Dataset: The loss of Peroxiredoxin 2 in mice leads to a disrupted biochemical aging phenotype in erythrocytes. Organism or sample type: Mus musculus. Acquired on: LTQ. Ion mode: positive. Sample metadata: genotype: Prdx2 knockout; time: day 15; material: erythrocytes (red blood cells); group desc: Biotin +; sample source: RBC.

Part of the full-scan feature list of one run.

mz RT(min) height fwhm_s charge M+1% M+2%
409.3 4.08 2.1e4 3 - - -
267.1 4.08 1.6e4 19 - - -
478.4 4.08 1.1e4 2 - - -
577.5 4.09 2.2e4 2 1 23 -
336.2 4.09 1.6e4 3 - - -
372.2 4.09 1.1e4 2 - - -
114.2 4.10 6.2e4 40 - - -
242.1 4.10 3.3e4 2 - - -
584.3 4.10 2.0e4 2 1 36 -
285.1 4.10 1.8e4 10 - - -
499.1 4.10 1.2e4 2 1 39 -
155.1 4.11 4.0e4 52 - - -
194.0 4.11 3.1e4 9 - - -
599.3 4.12 1.5e4 2 1 53 -
356.1 4.13 4.8e4 2 1 32 13
805.0 4.14 1.1e4 2 - - -
270.1 4.15 3.0e4 2 - - -
414.3 4.15 1.6e4 3 - - -
332.1 4.15 1.1e4 9 - - -
403.2 4.15 1.1e4 5 - - -
414.1 4.15 1.0e4 2 - - -
296.0 4.16 2.1e4 7 - - -
621.4 4.16 1.9e4 2 - - -
363.2 4.16 1.1e4 3 - - -
420.2 4.16 1.1e4 5 - - -
326.2 4.17 1.5e4 7 - - -
453.2 4.17 1.4e4 2 - - -
368.2 4.17 1.3e4 3 - - -
628.8 4.17 1.3e4 2 - - -
310.2 4.17 1.1e4 6 - - -
522.9 4.17 1.0e4 9 - - -
347.1 4.17 2.7e4 2 - - -
427.2 4.17 1.5e4 5 - - -
735.3 4.17 1.1e4 2 - - -
255.0 4.18 4.5e4 3 - - -
253.2 4.18 3.7e4 3 - - -
122.4 4.18 2.1e4 2 - - -
575.0 4.18 1.3e4 3 - - -
218.1 4.19 5.7e4 3 - - -
226.1 4.19 3.1e4 3 - - -
